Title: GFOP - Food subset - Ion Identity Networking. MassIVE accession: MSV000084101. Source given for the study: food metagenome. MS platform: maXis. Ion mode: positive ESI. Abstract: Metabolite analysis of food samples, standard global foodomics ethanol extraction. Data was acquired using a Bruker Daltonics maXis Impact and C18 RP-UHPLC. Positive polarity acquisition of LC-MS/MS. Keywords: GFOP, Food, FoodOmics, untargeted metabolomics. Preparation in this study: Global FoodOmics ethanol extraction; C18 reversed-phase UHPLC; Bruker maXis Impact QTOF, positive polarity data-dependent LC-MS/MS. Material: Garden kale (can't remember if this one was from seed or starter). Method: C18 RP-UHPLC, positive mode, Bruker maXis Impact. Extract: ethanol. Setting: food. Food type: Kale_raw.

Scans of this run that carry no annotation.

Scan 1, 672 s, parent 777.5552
top (> 50 %): [777.5554]
mid (5–20 %): [495.2990,497.3152]
low (≤ 5 %): [611.4684,521.3132,523.3260,185.0440,498.3201,499.3158,184.0772,651.4899,237.2220,612.4620,121.1045]

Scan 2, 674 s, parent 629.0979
top (> 50 %): [629.0975]
low (≤ 5 %): [621.4218]

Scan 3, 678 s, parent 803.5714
top (> 50 %): [803.5700]
mid (5–20 %): [519.2954,149.0004,637.4850]
low (≤ 5 %): [681.5852,800.4861,659.6140,525.3436,638.4922,526.3497]

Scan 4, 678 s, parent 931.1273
top (> 50 %): [931.1284]
low (≤ 5 %): [533.3404,591.3796,707.4623,928.6443,649.4072,475.2928,929.1582,844.0613,534.3320,99.0817,765.4877,881.6004,115.0788]

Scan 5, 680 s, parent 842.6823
top (> 50 %): [662.6149,680.6265]
high (20–50 %): [663.6191,280.2667,681.6281]
mid (5–20 %): [262.2549,839.6479,644.6046,298.2774,664.6201,645.6074,838.6509,682.6305,281.2716]

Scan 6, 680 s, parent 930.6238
top (> 50 %): [930.6254]
low (≤ 5 %): [765.5059,475.2947,707.4563,928.1450,928.6519,649.4170,417.2460,591.3766,864.6583,533.3391,117.0928,87.0463,823.5454]

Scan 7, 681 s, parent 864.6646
top (> 50 %): [864.6608]
low (≤ 5 %): [637.4818,280.2741,465.3158]

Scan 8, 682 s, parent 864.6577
top (> 50 %): [864.6616]
low (≤ 5 %): [637.4850,500.3368]

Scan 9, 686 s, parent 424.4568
top (> 50 %): [424.4547]
mid (5–20 %): [200.2029]

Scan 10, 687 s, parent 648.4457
top (> 50 %): [648.4449]
mid (5–20 %): [337.1087]
low (≤ 5 %): [447.2983]

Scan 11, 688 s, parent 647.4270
top (> 50 %): [647.4326]
high (20–50 %): [337.1088]
mid (5–20 %): [417.2473,496.3393,554.3814]

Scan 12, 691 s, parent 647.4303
top (> 50 %): [647.4269]
mid (5–20 %): [337.1032,632.4197,632.0919]
low (≤ 5 %): [533.3350,409.2729,423.7708,525.4518]

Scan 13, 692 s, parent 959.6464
top (> 50 %): [959.6478]
low (≤ 5 %): [957.1614,649.4233,823.5510,533.3316,591.3743,957.6620,708.4647,765.5005,939.6412,157.1266,737.5090,87.0436]

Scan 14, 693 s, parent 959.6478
top (> 50 %): [959.6519]
low (≤ 5 %): [475.2965,707.4526,823.5571,881.5959,957.1761,957.6581,533.3341,649.4268]

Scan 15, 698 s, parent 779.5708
top (> 50 %): [779.5742]
mid (5–20 %): [613.4887,497.3148,614.4896,523.3277]
low (≤ 5 %): [498.3259,373.2766,651.4961,640.5008,317.2486,777.5432,335.2676,475.3258]

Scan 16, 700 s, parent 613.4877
top (> 50 %): [613.4875]
mid (5–20 %): [611.3950,611.9017,335.2647,357.2458]

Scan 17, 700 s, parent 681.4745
top (> 50 %): [613.4842]
high (20–50 %): [614.4916]
mid (5–20 %): [615.4914,678.4209,337.1038,679.4830]

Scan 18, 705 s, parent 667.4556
top (> 50 %): [667.4550]
low (≤ 5 %): [652.1156,651.7744,665.5425,467.3150,475.2927]

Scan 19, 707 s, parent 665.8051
top (> 50 %): [651.4504,652.1192,438.2862,495.2735,651.7769,467.3142,663.4554]

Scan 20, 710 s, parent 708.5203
top (> 50 %): [607.3994,663.4630,551.3333,495.2733,664.4662]
high (20–50 %): [608.4020,552.3391,496.2743]
mid (5–20 %): [665.4720,439.2076,553.3456,609.4073,687.4839,664.4042]

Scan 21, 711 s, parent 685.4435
top (> 50 %): [685.4441]
low (≤ 5 %): [627.5045]

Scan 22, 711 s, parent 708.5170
top (> 50 %): [607.3991,551.3348,663.4628,495.2698]
high (20–50 %): [664.4626,608.4000,552.3393]
mid (5–20 %): [553.3414,496.2753,439.2053,609.4059,627.5058,705.4631,665.4408]

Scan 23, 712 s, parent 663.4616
top (> 50 %): [495.2723,551.3340]
high (20–50 %): [607.4017,439.2097]
mid (5–20 %): [496.2731,663.4620,552.3340,608.4025,440.2138,553.3468,496.8379,467.3187,495.2066,497.2754]

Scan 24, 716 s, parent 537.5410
top (> 50 %): [282.2830]
high (20–50 %): [299.3091,283.2866]
mid (5–20 %): [281.2986,535.3302,537.5417,300.3149]

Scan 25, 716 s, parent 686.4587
top (> 50 %): [686.4617]
low (≤ 5 %): [559.5209,452.2899,671.4443,671.1185,475.2867,683.4338]

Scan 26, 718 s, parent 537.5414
top (> 50 %): [282.2823]
high (20–50 %): [299.3094,283.2858]
mid (5–20 %): [281.2985,300.3121]

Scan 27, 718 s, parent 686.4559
top (> 50 %): [686.4595]
mid (5–20 %): [671.1139,671.4517]
low (≤ 5 %): [559.5134,670.7796,481.3085,452.2923,672.1301]

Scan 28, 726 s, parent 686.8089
top (> 50 %): [686.8080]
low (≤ 5 %): [615.5373]

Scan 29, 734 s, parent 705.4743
top (> 50 %): [705.4713]
mid (5–20 %): [690.1372,690.4732,702.6100,690.8050]
low (≤ 5 %): [703.4700]

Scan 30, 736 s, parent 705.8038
top (> 50 %): [705.8084]
high (20–50 %): [703.6072,702.6086]
mid (5–20 %): [641.5199,690.4684]
low (≤ 5 %): [690.1336,691.1445]

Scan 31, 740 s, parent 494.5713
top (> 50 %): [494.5687]
mid (5–20 %): [491.3029,492.2965]

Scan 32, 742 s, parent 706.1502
top (> 50 %): [706.1516]
low (≤ 5 %): [703.4924]

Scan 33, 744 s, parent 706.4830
top (> 50 %): [706.4879]
mid (5–20 %): [409.2755]
low (≤ 5 %): [525.3557,365.1340]

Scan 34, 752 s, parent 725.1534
top (> 50 %): [725.1517]
mid (5–20 %): [685.4401,655.5319,148.9989,597.4932,656.5298,686.4381,709.8111,598.5029,723.4658,709.4751,575.5082,722.4769,417.2526]

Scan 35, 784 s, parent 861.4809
top (> 50 %): [861.4797]
mid (5–20 %): [583.2546,605.2410]
low (≤ 5 %): [584.2647,859.4669,637.4933,270.9898]

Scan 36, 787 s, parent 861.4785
top (> 50 %): [861.4790]
mid (5–20 %): [583.2542]
low (≤ 5 %): [605.2372,584.2579,606.2373,637.4797,270.9827,585.2595,607.2476,639.4859,859.4612]

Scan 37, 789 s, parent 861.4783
top (> 50 %): [861.4777]
mid (5–20 %): [583.2515,226.9499,605.2411,283.0202]
low (≤ 5 %): [584.2418,158.9648,385.8870,606.2308,320.8632,456.8463,270.9827,90.9754,453.8807]

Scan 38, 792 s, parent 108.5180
top (> 50 %): [97.0110,57.9383,99.9478,106.0150]
high (20–50 %): [101.9490,90.9463,87.0043]

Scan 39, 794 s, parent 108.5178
top (> 50 %): [99.9487,97.0106,96.0104,106.0149]
high (20–50 %): [57.9373,101.9476,102.9539]
